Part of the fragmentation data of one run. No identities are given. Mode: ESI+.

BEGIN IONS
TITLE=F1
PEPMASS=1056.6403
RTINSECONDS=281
335.177 1
419.313 2
509.187 4
565.249 6
621.310 100
638.336 35
666.366 4
1056.642 21
END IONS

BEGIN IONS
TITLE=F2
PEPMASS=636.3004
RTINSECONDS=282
184.071 3
219.177 2
265.094 5
281.094 1
281.101 2
321.151 1
337.154 19
477.146 1
509.175 8
533.215 2
533.333 2
544.488 1
563.231 3
565.247 2
589.289 2
591.384 2
601.449 2
619.297 100
621.285 3
621.313 41
622.291 2
622.316 5
END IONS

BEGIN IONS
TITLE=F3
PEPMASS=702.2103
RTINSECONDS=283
147.065 2
207.032 5
221.085 2
223.063 15
266.999 12
281.051 20
297.082 11
315.093 3
341.017 29
355.070 65
371.101 62
429.088 49
445.119 47
463.130 2
503.106 2
519.138 4
643.290 2
644.294 4
651.143 2
667.172 16
685.189 3
702.212 100
END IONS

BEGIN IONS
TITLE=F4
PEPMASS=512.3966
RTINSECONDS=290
125.060 5
133.087 4
323.331 3
327.200 17
335.333 4
373.341 4
375.325 14
379.354 4
389.343 7
391.360 11
399.312 3
407.351 27
409.332 4
415.368 2
417.335 10
419.351 16
421.368 7
435.347 43
449.368 9
477.343 3
495.373 28
512.404 100
END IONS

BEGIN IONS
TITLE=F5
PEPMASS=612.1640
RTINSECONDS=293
165.090 9
166.092 3
207.031 9
223.065 19
266.996 14
281.051 77
297.082 35
299.061 10
310.308 3
355.069 89
371.100 34
373.078 5
431.387 8
432.389 22
433.397 31
457.005 5
487.042 5
577.209 3
595.140 15
595.169 4
595.431 4
612.164 100
END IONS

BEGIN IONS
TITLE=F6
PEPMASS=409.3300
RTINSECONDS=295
57.072 6
99.112 6
101.115 7
113.132 6
149.022 100
150.025 50
151.074 11
167.032 8
168.038 8
177.090 15
179.107 7
196.119 6
205.122 11
251.165 5
262.156 8
265.179 5
279.196 10
280.160 11
293.216 12
307.224 11
391.315 14
392.288 93
END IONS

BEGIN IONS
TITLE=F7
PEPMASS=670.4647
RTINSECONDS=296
105.070 3
119.083 4
135.075 1
239.234 4
385.297 8
414.270 2
484.777 1
501.342 2
501.364 1
519.330 2
519.364 3
519.401 1
625.404 13
635.501 6
653.428 3
653.445 3
653.476 12
670.464 100
END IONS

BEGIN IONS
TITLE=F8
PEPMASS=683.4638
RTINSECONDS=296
59.063 5
100.108 2
494.387 2
500.436 4
510.182 3
511.177 2
545.282 4
553.200 3
563.289 4
567.260 4
584.394 3
598.465 2
610.267 10
621.294 2
622.306 7
623.313 40
623.347 3
623.429 9
624.429 4
648.256 3
666.339 8
683.464 100
END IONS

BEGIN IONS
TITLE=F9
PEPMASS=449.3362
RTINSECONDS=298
59.063 65
100.108 1
125.060 2
279.095 2
350.338 18
366.216 2
389.052 2
389.328 5
431.211 2
431.391 2
431.400 2
432.220 2
449.338 100
END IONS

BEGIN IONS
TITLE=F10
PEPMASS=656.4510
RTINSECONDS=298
100.113 1
119.085 19
133.068 2
281.003 2
309.050 1
401.211 4
467.373 8
505.349 5
519.334 1
519.373 1
591.365 4
596.405 1
638.514 2
639.344 2
639.422 100
656.450 52
END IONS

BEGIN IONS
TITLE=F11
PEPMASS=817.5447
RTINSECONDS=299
163.111 5
179.106 10
203.143 1
219.174 26
235.169 1
308.123 2
346.176 1
364.186 6
452.210 1
470.228 12
508.280 1
526.289 11
576.270 4
582.351 6
632.330 16
670.392 1
688.394 50
744.457 24
800.520 22
817.546 100
END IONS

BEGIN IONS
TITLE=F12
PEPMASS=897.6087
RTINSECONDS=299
97.077 1
100.109 2
184.071 1
573.530 2
773.735 1
773.798 1
777.434 1
792.683 1
798.511 1
798.538 1
810.623 1
815.491 1
817.669 1
819.480 2
837.450 3
837.500 18
837.562 1
862.471 1
880.338 1
880.616 1
894.763 1
897.607 100
END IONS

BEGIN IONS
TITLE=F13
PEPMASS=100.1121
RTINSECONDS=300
53.043 4
55.058 100
83.087 73
100.114 61
END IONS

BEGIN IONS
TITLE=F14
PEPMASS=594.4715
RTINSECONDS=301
69.073 1
83.088 2
88.118 1
100.113 25
148.115 1
184.073 2
305.328 1
379.348 2
381.333 2
397.378 5
403.352 1
419.354 4
443.308 2
445.364 1
463.385 8
477.387 1
487.043 1
531.460 2
531.483 3
559.487 2
577.497 1
594.473 100
END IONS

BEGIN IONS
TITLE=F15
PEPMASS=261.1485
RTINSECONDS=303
54.987 6
98.977 100
99.979 27
100.114 7
128.104 5
140.001 40
140.962 3
141.004 26
158.993 25
159.028 8
159.038 23
159.998 26
160.037 62
200.028 9
201.021 35
201.054 12
201.061 16
201.114 6
220.058 10
220.093 13
END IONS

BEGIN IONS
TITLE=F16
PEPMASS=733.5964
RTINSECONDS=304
184.073 28
657.532 1
675.542 100
733.595 17
END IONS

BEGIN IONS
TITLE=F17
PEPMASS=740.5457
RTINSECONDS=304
88.113 10
119.080 9
184.072 16
359.252 10
364.258 9
514.450 8
519.372 11
557.478 16
617.405 16
621.465 11
638.446 35
639.453 27
640.441 9
680.548 36
681.440 6
681.477 10
682.548 8
697.518 92
698.525 100
699.535 12
709.513 7
722.513 36
END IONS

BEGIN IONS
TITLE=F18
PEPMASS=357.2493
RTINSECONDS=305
59.066 2
67.061 2
86.099 3
88.116 2
100.118 3
104.108 2
114.094 1
118.922 7
162.947 26
180.953 2
184.068 3
222.021 3
236.237 10
252.137 2
256.961 2
264.268 9
266.141 2
298.159 2
340.343 4
340.364 2
348.244 35
357.249 100
END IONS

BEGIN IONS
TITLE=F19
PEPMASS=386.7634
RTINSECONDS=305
59.060 5
104.105 3
131.082 4
162.946 14
162.957 6
236.232 9
239.143 5
348.230 22
348.252 27
357.249 100
357.747 26
369.391 6
386.768 38
END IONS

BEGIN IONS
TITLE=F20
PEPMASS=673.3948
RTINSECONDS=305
59.065 7
184.072 100
282.051 4
342.023 9
574.392 6
574.417 23
578.073 12
END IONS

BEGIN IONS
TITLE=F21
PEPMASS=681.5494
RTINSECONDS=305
453.116 1
468.474 2
474.471 1
492.473 2
498.486 14
509.179 1
565.255 1
621.313 7
622.477 30
679.381 1
681.551 100
END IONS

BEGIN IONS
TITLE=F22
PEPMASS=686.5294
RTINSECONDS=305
184.073 32
474.465 4
492.477 5
514.459 18
587.341 1
638.410 2
638.450 35
639.444 1
656.991 5
669.431 2
675.543 100
676.535 7
686.527 50
END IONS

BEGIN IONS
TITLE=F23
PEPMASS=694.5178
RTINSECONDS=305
236.235 1
280.262 1
346.010 1
407.258 1
448.786 2
474.464 6
492.477 7
579.535 14
595.502 1
602.990 1
654.420 1
664.979 8
677.457 1
692.301 1
694.518 100
END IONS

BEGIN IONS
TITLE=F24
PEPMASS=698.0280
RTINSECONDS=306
146.982 3
474.468 2
492.473 1
514.458 68
515.462 20
638.169 2
638.452 100
639.453 41
695.329 1
696.285 3
698.027 21
END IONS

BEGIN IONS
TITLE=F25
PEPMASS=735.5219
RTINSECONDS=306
184.072 24
185.076 7
186.077 3
444.216 2
514.457 3
617.167 3
624.404 2
638.450 5
654.420 2
675.971 3
676.551 15
677.551 100
697.524 14
705.508 9
735.523 33
END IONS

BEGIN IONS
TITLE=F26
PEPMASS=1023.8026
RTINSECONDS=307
184.071 8
262.252 2
501.467 1
514.455 4
514.475 5
519.509 1
638.428 5
638.460 10
675.543 100
686.518 3
689.567 3
697.525 76
698.509 2
778.066 2
858.604 1
861.606 2
1003.641 3
1005.641 5
1005.662 1
1005.691 7
1023.797 92
END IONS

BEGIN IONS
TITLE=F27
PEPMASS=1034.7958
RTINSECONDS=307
514.459 4
638.450 15
697.524 100
698.523 3
1034.793 73
END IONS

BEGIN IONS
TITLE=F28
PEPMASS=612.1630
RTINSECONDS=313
190.993 1
207.033 16
223.062 29
265.019 3
267.005 8
281.051 100
297.083 68
299.061 12
355.071 96
371.104 6
373.082 9
400.978 2
505.082 2
595.137 29
612.162 95
END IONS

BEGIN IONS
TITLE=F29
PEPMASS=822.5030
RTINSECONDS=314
184.071 11
219.175 1
368.162 1
478.316 1
496.334 1
496.353 1
525.240 1
541.484 1
586.318 2
604.328 2
639.512 1
665.480 2
721.049 3
724.539 4
739.506 4
740.519 1
763.487 2
770.512 1
792.508 1
804.555 22
804.607 1
822.507 100
END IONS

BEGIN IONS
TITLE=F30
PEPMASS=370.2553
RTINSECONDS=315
59.073 1
86.098 3
95.088 1
100.113 1
104.106 2
118.919 2
136.931 2
149.139 1
162.947 23
166.059 2
184.071 3
222.021 7
227.127 2
252.154 1
262.252 14
294.214 1
331.719 1
340.724 1
353.339 2
355.250 1
361.252 25
370.259 100
END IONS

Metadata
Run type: pooled QC
Method: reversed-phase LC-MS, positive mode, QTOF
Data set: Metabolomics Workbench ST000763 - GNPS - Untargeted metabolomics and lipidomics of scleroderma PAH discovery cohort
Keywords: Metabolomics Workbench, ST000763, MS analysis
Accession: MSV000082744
